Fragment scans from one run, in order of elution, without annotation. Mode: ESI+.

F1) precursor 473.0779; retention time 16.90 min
91.053 (12)
117.956 (12)
299.075 (12)
316.978 (14)
357.148 (53)
373.034 (13)
377.083 (29)
377.110 (17)
379.087 (14)
389.031 (12)
389.089 (19)
396.122 (11)
429.096 (16)
429.111 (23)
430.106 (11)
437.148 (100)
438.148 (50)
473.071 (20)

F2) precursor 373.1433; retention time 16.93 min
90.973 (11)
102.066 (20)
107.071 (19)
107.980 (14)
139.018 (12)
140.067 (21)
147.077 (11)
158.965 (11)
200.868 (12)
203.052 (11)
206.876 (11)
234.074 (14)
242.925 (12)
249.920 (12)
353.662 (11)
357.145 (15)
371.165 (100)
371.188 (12)

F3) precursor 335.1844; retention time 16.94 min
85.099 (29)
108.010 (29)
140.071 (100)
147.125 (29)
154.085 (29)
184.888 (29)
193.883 (30)
200.864 (28)
215.085 (28)
219.870 (49)
220.881 (49)
233.136 (32)
236.876 (29)
248.137 (28)
277.890 (30)
279.096 (29)
309.908 (28)
333.367 (32)

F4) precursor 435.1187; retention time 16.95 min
74.098 (30)
98.982 (83)
137.131 (31)
140.069 (100)
140.082 (37)
140.090 (35)
256.097 (33)
278.181 (35)
295.056 (35)
298.859 (43)
301.831 (33)
316.195 (33)
341.858 (34)
365.096 (62)
391.837 (33)
391.871 (33)
409.964 (35)
418.336 (39)

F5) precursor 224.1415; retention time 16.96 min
91.054 (42)
93.070 (97)
114.954 (15)
116.975 (13)
119.048 (19)
121.065 (58)
122.069 (14)
132.966 (26)
133.975 (13)
143.960 (15)
148.961 (19)
155.975 (19)
161.969 (18)
165.054 (100)
177.958 (22)
179.981 (13)
200.972 (23)
224.144 (14)

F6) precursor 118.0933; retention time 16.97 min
74.939 (79)
76.934 (100)
77.936 (55)
92.947 (73)
93.946 (32)
94.944 (36)
95.937 (35)
96.034 (65)
97.011 (89)
99.033 (32)
104.020 (72)
104.950 (34)
105.038 (31)
106.014 (68)
108.032 (37)
114.044 (73)
114.982 (39)
115.966 (62)

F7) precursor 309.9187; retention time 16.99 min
84.960 (24)
167.887 (21)
201.869 (27)
219.878 (29)
220.883 (36)
228.871 (21)
228.881 (18)
235.903 (21)
236.875 (41)
244.883 (22)
258.855 (23)
258.886 (25)
262.884 (20)
264.885 (20)
276.872 (54)
286.883 (100)
286.916 (33)
288.879 (49)

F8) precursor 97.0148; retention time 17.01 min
72.938 (47)
87.005 (100)
90.946 (61)
93.052 (54)

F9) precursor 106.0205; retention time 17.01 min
72.937 (100)
78.988 (86)
87.003 (96)
93.055 (96)
104.015 (64)
104.119 (36)

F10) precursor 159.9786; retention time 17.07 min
102.951 (51)
115.970 (17)
116.973 (85)
118.944 (43)
118.967 (24)
120.961 (18)
128.976 (17)
131.976 (50)
132.963 (35)
135.957 (26)
135.968 (16)
136.951 (36)
143.125 (20)
148.962 (100)
148.990 (24)
149.985 (27)
150.957 (71)
158.011 (17)

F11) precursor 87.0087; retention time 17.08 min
70.942 (100)
72.937 (48)
73.464 (32)

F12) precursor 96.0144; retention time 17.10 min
70.940 (23)
72.020 (15)
76.934 (36)
87.004 (100)
90.947 (42)

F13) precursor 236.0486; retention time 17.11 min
107.005 (9)
117.957 (10)
124.995 (9)
125.003 (16)
153.004 (9)
155.975 (14)
158.976 (18)
158.987 (15)
159.967 (12)
176.969 (14)
176.986 (100)
177.056 (12)
178.984 (9)
199.932 (9)
202.989 (11)
204.980 (14)
226.895 (10)
227.991 (10)

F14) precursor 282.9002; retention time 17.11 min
113.964 (21)
163.979 (20)
210.888 (22)
224.875 (33)
226.897 (51)
231.887 (25)
231.897 (46)
233.899 (27)
234.895 (27)
236.879 (100)
239.055 (29)
248.890 (23)
249.909 (44)
250.914 (22)
256.887 (28)
257.888 (19)
258.897 (21)
259.895 (89)

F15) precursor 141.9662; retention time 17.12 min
83.930 (40)
83.951 (29)
84.958 (65)
97.010 (36)
101.942 (55)
102.951 (65)
109.941 (30)
115.965 (31)
116.973 (100)
117.930 (40)
117.940 (58)
118.945 (54)
119.949 (60)
123.965 (29)
124.955 (29)
125.960 (46)
131.976 (95)
133.062 (41)

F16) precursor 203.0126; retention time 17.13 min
84.960 (38)
90.946 (31)
102.950 (24)
106.943 (27)
113.963 (63)
116.971 (25)
125.959 (24)
130.979 (45)
131.975 (65)
132.992 (29)
136.954 (30)
148.990 (31)
159.970 (100)
164.971 (23)
176.986 (59)
177.979 (29)
177.991 (26)
187.965 (28)

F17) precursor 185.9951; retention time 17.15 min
116.951 (16)
116.972 (26)
119.976 (19)
120.958 (14)
125.966 (16)
131.969 (13)
132.968 (50)
133.974 (27)
136.955 (17)
141.957 (15)
148.962 (100)
148.974 (17)
150.958 (16)
150.968 (14)
160.973 (20)
161.971 (15)
175.983 (11)
181.975 (11)

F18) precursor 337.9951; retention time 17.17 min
198.848 (23)
209.877 (14)
215.899 (24)
216.863 (40)
218.873 (13)
226.893 (28)
252.874 (23)
254.885 (14)
254.890 (18)
271.847 (18)
272.857 (100)
274.856 (22)
274.863 (19)
282.898 (19)
295.871 (14)
295.914 (27)
295.930 (14)
326.876 (15)

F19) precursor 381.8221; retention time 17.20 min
146.899 (25)
215.904 (100)
225.881 (36)
226.896 (86)
227.895 (36)
244.887 (32)
268.911 (47)
278.942 (27)
293.905 (26)
301.817 (42)
302.820 (45)
321.893 (24)
331.907 (22)
334.903 (24)
336.367 (23)
336.808 (43)
342.258 (23)
357.796 (28)

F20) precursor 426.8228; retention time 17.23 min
208.888 (18)
215.905 (28)
226.892 (100)
249.913 (19)
282.880 (20)
284.806 (19)
287.853 (19)
301.814 (39)
302.818 (51)
314.820 (22)
325.849 (20)
336.799 (86)
354.806 (45)
354.810 (54)
362.934 (23)
364.928 (39)
384.832 (23)
385.827 (22)

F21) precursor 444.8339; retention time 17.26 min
208.885 (28)
226.893 (36)
280.812 (33)
297.823 (30)
306.849 (40)
325.860 (26)
330.811 (33)
348.862 (25)
370.958 (27)
377.726 (29)
377.830 (27)
381.798 (100)
392.770 (54)
402.827 (35)
422.863 (39)
424.808 (37)
426.791 (49)
428.804 (41)

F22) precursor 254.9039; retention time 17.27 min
79.066 (22)
120.965 (20)
121.979 (25)
150.982 (20)
171.011 (40)
174.988 (100)
185.952 (35)
192.999 (21)
194.102 (22)
204.976 (20)
209.184 (24)
221.887 (20)
226.902 (37)
231.025 (20)
233.786 (26)
243.059 (20)
244.902 (21)
247.027 (21)

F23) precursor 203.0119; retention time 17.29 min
90.950 (21)
102.948 (21)
107.949 (22)
113.963 (57)
118.941 (68)
125.961 (32)
131.975 (45)
132.995 (22)
136.954 (70)
141.958 (31)
146.965 (24)
147.981 (25)
148.988 (39)
149.986 (34)
150.953 (44)
159.971 (100)
176.985 (61)
177.980 (26)

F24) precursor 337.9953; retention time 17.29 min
180.887 (80)
198.899 (49)
213.875 (50)
213.885 (42)
215.901 (100)
226.879 (35)
226.893 (95)
252.906 (44)
253.880 (36)
254.894 (88)
271.853 (28)
272.847 (50)
272.897 (40)
273.849 (35)
274.845 (28)
280.905 (37)
295.924 (42)
296.940 (49)

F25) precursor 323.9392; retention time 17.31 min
118.089 (22)
136.063 (18)
213.886 (46)
215.903 (75)
215.937 (18)
221.916 (25)
226.891 (100)
251.889 (67)
252.918 (20)
258.892 (28)
258.925 (20)
272.854 (27)
275.883 (25)
278.881 (27)
280.868 (31)
282.726 (24)
282.930 (46)
316.914 (21)

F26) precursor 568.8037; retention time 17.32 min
301.805 (58)
326.822 (69)
336.794 (97)
336.806 (97)
336.822 (51)
341.824 (42)
354.803 (42)
381.801 (92)
382.805 (58)
386.782 (55)
440.925 (43)
458.867 (51)
489.806 (48)
498.725 (100)
500.732 (59)
509.736 (67)
516.739 (50)
526.847 (65)

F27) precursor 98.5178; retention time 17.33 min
72.939 (22)
87.003 (100)
89.938 (42)
90.947 (86)
96.009 (42)
97.008 (95)

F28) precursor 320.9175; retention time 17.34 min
179.881 (16)
197.892 (39)
198.899 (38)
208.883 (17)
213.886 (15)
214.895 (14)
215.902 (58)
221.916 (13)
224.895 (11)
226.895 (100)
226.933 (12)
227.895 (15)
253.863 (14)
253.882 (28)
254.888 (70)
280.870 (29)
280.906 (17)
298.879 (17)

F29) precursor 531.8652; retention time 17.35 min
208.884 (34)
287.837 (38)
308.812 (30)
318.783 (23)
330.814 (62)
336.803 (62)
343.818 (22)
354.814 (69)
381.804 (22)
444.804 (22)
449.793 (28)
465.737 (22)
471.785 (34)
471.825 (23)
489.806 (100)
489.824 (30)
505.833 (23)
507.810 (54)

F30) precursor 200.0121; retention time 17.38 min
84.958 (17)
102.947 (15)
113.964 (100)
119.976 (14)
130.976 (14)
131.972 (71)
132.996 (25)
133.991 (16)
134.972 (36)
136.954 (35)
141.963 (50)
148.982 (27)
148.991 (39)
157.979 (16)
159.968 (93)
165.988 (15)
177.983 (26)
178.987 (15)

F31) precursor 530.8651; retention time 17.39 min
226.892 (21)
301.806 (22)
308.807 (24)
318.792 (17)
330.816 (19)
336.801 (61)
343.819 (15)
354.806 (25)
354.817 (39)
355.815 (16)
381.798 (34)
426.800 (26)
464.920 (17)
471.795 (25)
487.828 (16)
489.810 (100)
507.820 (39)
512.825 (15)

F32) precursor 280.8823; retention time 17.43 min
100.965 (16)
118.943 (16)
135.947 (30)
136.953 (46)
148.989 (15)
149.024 (91)
149.035 (12)
153.956 (100)
153.978 (12)
154.962 (17)
176.983 (27)
177.984 (38)
179.001 (62)
196.000 (16)
205.016 (20)
226.894 (20)
238.049 (37)
279.092 (78)

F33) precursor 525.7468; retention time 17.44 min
180.893 (50)
208.883 (41)
287.832 (42)
301.813 (100)
324.816 (42)
330.818 (56)
336.801 (70)
343.818 (47)
371.815 (42)
381.813 (57)
386.806 (43)
391.735 (39)
391.750 (60)
395.830 (45)
426.799 (62)
443.815 (44)
444.812 (99)
487.814 (41)

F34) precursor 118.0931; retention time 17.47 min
74.937 (33)
87.003 (100)
88.935 (38)
96.011 (37)
101.939 (25)
105.038 (63)
106.942 (23)
109.987 (42)
111.985 (29)
112.956 (45)
113.965 (33)
115.129 (23)

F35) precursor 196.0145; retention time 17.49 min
80.056 (8)
104.955 (8)
107.051 (41)
108.058 (10)
125.003 (10)
125.965 (11)
131.975 (10)
132.995 (6)
135.044 (100)
136.181 (4)
139.964 (8)
143.074 (12)
146.979 (10)
149.025 (6)
155.976 (8)
172.990 (15)
194.122 (21)
194.137 (7)

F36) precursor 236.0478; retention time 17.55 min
81.071 (13)
97.007 (13)
102.947 (10)
104.974 (8)
105.032 (12)
125.001 (11)
135.942 (8)
136.949 (17)
145.973 (12)
148.984 (12)
153.956 (14)
158.976 (21)
163.981 (9)
175.023 (16)
176.984 (100)
188.926 (13)
194.992 (39)
199.998 (15)

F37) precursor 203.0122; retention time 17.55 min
72.936 (29)
107.953 (26)
113.964 (40)
114.961 (17)
117.971 (17)
118.941 (36)
118.977 (28)
131.976 (47)
132.993 (27)
133.938 (17)
133.982 (17)
148.977 (24)
159.967 (100)
160.967 (28)
162.999 (20)
163.976 (16)
168.975 (17)
176.983 (39)

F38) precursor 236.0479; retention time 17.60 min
72.938 (11)
89.944 (10)
90.948 (17)
121.960 (10)
125.002 (23)
132.994 (14)
136.952 (25)
153.959 (14)
153.978 (13)
158.977 (17)
158.988 (13)
162.969 (12)
176.983 (100)
177.979 (12)
194.996 (14)
195.968 (15)
211.956 (11)
226.891 (11)

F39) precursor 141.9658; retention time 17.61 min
72.935 (14)
76.025 (6)
84.959 (26)
90.948 (16)
113.962 (21)
116.972 (100)
118.953 (16)
120.980 (20)
131.959 (8)
131.980 (23)
136.961 (10)

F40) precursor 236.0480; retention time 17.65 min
116.976 (8)
118.943 (9)
121.089 (7)
125.016 (14)
132.995 (17)
135.972 (9)
136.954 (11)
146.002 (7)
146.973 (10)
153.955 (18)
158.972 (31)
176.985 (100)
178.987 (10)
179.000 (8)
190.857 (7)
190.968 (12)
207.872 (10)
219.042 (12)

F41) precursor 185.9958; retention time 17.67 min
89.935 (30)
90.950 (26)
101.037 (26)
114.957 (46)
115.960 (32)
119.982 (27)
124.084 (29)
131.975 (37)
132.970 (62)
132.986 (25)
134.965 (25)
137.953 (38)
148.962 (100)
150.957 (72)
153.956 (25)
159.969 (69)
176.963 (28)
180.975 (28)

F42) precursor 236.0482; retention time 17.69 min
90.009 (10)
106.993 (16)
118.943 (16)
125.007 (39)
132.995 (17)
135.964 (15)
136.954 (12)
137.034 (10)
148.988 (9)
152.998 (15)
158.971 (15)
162.967 (19)
167.054 (19)
175.030 (11)
176.985 (100)
178.136 (10)
194.994 (14)
195.008 (13)

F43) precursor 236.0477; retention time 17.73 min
89.938 (13)
102.946 (13)
106.990 (12)
125.005 (41)
132.992 (17)
135.944 (13)
135.959 (11)
135.968 (10)
136.951 (11)
153.957 (29)
158.972 (19)
176.983 (100)
176.999 (22)
177.986 (18)
193.052 (8)
195.998 (14)
200.018 (11)
214.888 (9)

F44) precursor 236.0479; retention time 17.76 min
90.958 (15)
114.983 (12)
125.003 (21)
132.995 (14)
133.006 (13)
136.953 (17)
148.984 (17)
153.002 (12)
153.950 (13)
158.974 (20)
162.964 (12)
176.985 (100)
177.014 (18)
177.979 (12)
178.997 (25)
193.029 (12)
194.994 (35)
195.006 (13)

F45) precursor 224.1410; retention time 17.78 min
77.048 (18)
91.051 (30)
91.062 (34)
92.058 (14)
93.069 (49)
103.948 (8)
121.042 (18)
121.064 (27)
121.076 (9)
121.084 (9)
136.956 (9)
137.970 (10)
139.072 (9)
155.970 (9)
164.007 (9)
165.056 (100)
165.078 (18)
167.061 (16)

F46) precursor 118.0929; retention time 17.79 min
81.877 (19)
92.008 (30)
96.012 (100)
98.013 (60)
105.104 (16)
111.982 (30)
112.008 (22)
113.962 (43)
114.014 (43)
114.044 (43)
114.067 (16)
114.961 (37)

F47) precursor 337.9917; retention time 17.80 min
82.065 (23)
180.887 (32)
198.900 (39)
203.932 (25)
213.887 (38)
226.894 (100)
246.863 (23)
253.880 (42)
254.888 (67)
258.922 (22)
267.927 (28)
268.962 (23)
272.857 (53)
273.845 (23)
277.890 (26)
290.863 (31)
296.936 (38)
304.948 (26)

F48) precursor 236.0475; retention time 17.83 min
90.952 (10)
100.969 (9)
108.958 (17)
117.957 (22)
124.999 (23)
135.943 (9)
139.020 (9)
140.949 (9)
148.988 (42)
153.956 (41)
158.972 (17)
162.905 (16)
165.031 (19)
176.982 (100)
177.984 (19)
179.000 (14)
193.030 (31)
194.996 (26)

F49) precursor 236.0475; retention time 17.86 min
72.935 (10)
100.967 (17)
106.994 (11)
125.003 (17)
129.054 (9)
130.979 (13)
135.969 (15)
146.995 (9)
148.046 (9)
148.990 (14)
151.005 (10)
153.954 (20)
158.975 (16)
176.984 (100)
194.989 (10)
197.008 (15)
198.968 (9)
200.003 (14)

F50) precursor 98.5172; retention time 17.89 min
70.191 (100)
85.328 (82)

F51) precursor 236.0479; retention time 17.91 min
88.970 (15)
105.974 (15)
106.989 (25)
107.950 (14)
125.000 (27)
135.970 (20)
136.955 (21)
148.995 (28)
153.958 (32)
162.972 (27)
163.975 (15)
175.017 (32)
176.975 (36)
176.987 (100)
177.982 (24)
194.994 (20)
199.997 (13)
217.978 (15)

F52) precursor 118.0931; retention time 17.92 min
78.939 (26)
88.933 (74)
99.010 (67)
106.944 (53)
107.953 (74)
111.983 (100)

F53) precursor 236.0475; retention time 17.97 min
125.004 (62)
131.968 (27)
135.947 (31)
136.956 (37)
148.990 (27)
153.935 (24)
153.956 (46)
156.022 (24)
158.976 (36)
162.964 (67)
163.976 (25)
176.977 (33)
176.987 (40)
179.003 (39)
185.009 (24)
193.029 (100)
194.996 (34)
219.141 (24)

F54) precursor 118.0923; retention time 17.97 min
87.940 (41)
103.018 (45)
106.053 (47)
111.985 (26)
113.964 (100)

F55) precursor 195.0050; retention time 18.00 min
100.948 (7)
107.049 (79)
108.051 (12)
118.944 (14)
120.956 (14)
121.062 (9)
135.043 (100)
135.113 (5)
136.050 (15)
138.067 (31)
142.972 (13)
145.948 (10)
149.959 (12)
158.117 (5)
175.022 (16)
178.120 (13)
191.927 (9)
193.142 (14)

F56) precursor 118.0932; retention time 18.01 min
72.937 (100)
88.058 (27)
89.056 (18)
111.854 (15)
111.990 (47)
113.960 (38)
113.978 (60)
115.056 (40)
115.976 (51)

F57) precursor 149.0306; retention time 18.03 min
80.002 (28)
88.076 (69)
90.901 (100)
93.009 (25)
100.968 (56)
109.031 (64)
113.856 (39)
121.027 (67)
121.037 (72)
125.945 (78)

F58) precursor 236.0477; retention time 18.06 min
90.945 (19)
100.969 (30)
106.991 (30)
125.004 (45)
130.974 (13)
136.952 (13)
148.993 (35)
153.957 (20)
165.032 (15)
175.022 (33)
176.983 (100)
177.987 (21)
181.940 (13)
193.984 (17)
193.996 (30)
194.994 (43)
195.016 (18)
195.041 (23)

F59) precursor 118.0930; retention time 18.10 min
74.921 (17)
75.095 (34)
87.003 (70)
89.939 (34)
90.947 (34)
95.013 (47)
99.948 (44)
102.054 (42)
102.946 (41)
105.037 (100)
108.042 (52)
110.019 (45)
111.985 (34)
112.977 (34)
113.965 (45)

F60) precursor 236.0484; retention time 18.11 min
107.945 (8)
116.959 (7)
117.956 (7)
125.001 (27)
133.000 (10)
148.991 (18)
152.993 (12)
153.954 (26)
158.975 (29)
159.079 (8)
165.032 (8)
172.986 (8)
176.017 (8)
176.983 (100)
177.059 (7)
179.128 (8)
193.040 (7)
194.995 (12)

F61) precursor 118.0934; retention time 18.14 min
88.039 (12)
91.056 (24)
94.859 (13)
105.038 (42)
107.954 (33)
113.965 (100)

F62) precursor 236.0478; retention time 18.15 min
102.947 (15)
106.991 (51)
125.002 (64)
130.979 (12)
135.967 (18)
148.987 (20)
158.973 (36)
163.978 (12)
175.015 (13)
176.984 (100)
177.003 (27)
177.990 (19)
179.002 (16)
188.927 (19)
190.984 (12)
193.032 (41)
198.911 (21)
210.954 (13)

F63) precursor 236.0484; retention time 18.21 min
106.992 (100)
117.960 (28)
118.977 (25)
124.996 (33)
125.004 (30)
132.993 (30)
136.950 (33)
158.975 (47)
167.145 (22)
175.017 (70)
176.985 (45)
176.994 (47)
179.008 (31)
183.967 (20)
188.049 (19)
193.031 (55)
196.889 (23)
211.943 (25)

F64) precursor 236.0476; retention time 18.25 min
90.948 (25)
105.032 (13)
106.992 (29)
107.009 (15)
125.003 (100)
131.004 (13)
135.945 (25)
145.108 (15)
148.986 (22)
153.956 (15)
156.962 (14)
159.977 (14)
167.969 (14)
176.984 (61)
177.999 (14)
193.027 (75)
193.057 (16)
194.994 (43)

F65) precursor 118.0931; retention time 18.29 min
83.938 (77)
87.984 (51)
105.023 (100)
111.985 (72)

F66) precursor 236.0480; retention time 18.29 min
90.948 (25)
106.977 (16)
106.990 (25)
108.914 (15)
116.961 (14)
117.957 (24)
118.094 (15)
125.003 (69)
150.986 (14)
158.973 (37)
172.992 (21)
174.969 (16)
175.017 (31)
176.985 (100)
193.026 (57)
195.995 (15)
209.933 (16)
219.177 (17)

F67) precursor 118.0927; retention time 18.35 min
95.920 (19)
97.049 (31)
102.957 (46)
104.107 (17)
105.041 (65)
111.971 (62)
113.965 (100)
115.048 (23)
115.968 (46)

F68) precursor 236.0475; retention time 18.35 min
106.993 (33)
125.003 (45)
131.002 (17)
135.956 (20)
136.953 (23)
141.974 (18)
151.936 (18)
152.999 (28)
158.973 (34)
176.984 (100)
177.093 (16)
177.977 (18)
178.978 (28)
190.944 (16)
193.030 (38)
193.934 (27)
194.996 (41)
230.928 (17)

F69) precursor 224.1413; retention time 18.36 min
81.034 (13)
83.088 (25)
91.037 (17)
91.055 (63)
92.059 (31)
93.073 (81)
94.074 (12)
102.047 (11)
102.946 (10)
106.990 (10)
118.056 (12)
119.048 (10)
121.065 (48)
139.042 (11)
149.018 (28)
165.056 (100)
177.987 (11)
178.124 (11)

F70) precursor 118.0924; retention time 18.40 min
72.936 (29)
87.005 (37)
90.945 (30)
105.040 (100)
113.960 (55)
115.843 (21)

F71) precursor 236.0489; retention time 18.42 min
89.941 (13)
102.943 (13)
106.991 (16)
125.004 (49)
125.056 (19)
126.003 (15)
130.946 (15)
133.961 (15)
153.954 (32)
158.977 (18)
162.967 (13)
164.985 (14)
175.020 (22)
176.987 (100)
184.959 (15)
190.927 (13)
194.994 (26)
213.063 (12)

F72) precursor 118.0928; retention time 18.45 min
87.003 (73)
91.129 (31)
93.065 (27)
96.009 (65)
98.013 (22)
98.077 (22)
112.091 (24)
113.960 (100)
114.933 (49)

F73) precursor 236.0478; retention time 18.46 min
90.949 (15)
106.992 (13)
125.001 (28)
132.993 (10)
135.975 (13)
136.948 (8)
147.973 (9)
149.175 (8)
151.963 (10)
153.950 (9)
162.989 (9)
175.017 (42)
176.984 (100)
177.983 (15)
193.036 (29)
194.028 (8)
202.998 (10)
207.921 (9)

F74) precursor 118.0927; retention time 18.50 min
87.003 (77)
96.011 (100)
96.033 (66)
102.951 (60)
105.037 (57)
107.061 (74)
113.090 (19)
113.967 (43)
115.946 (23)
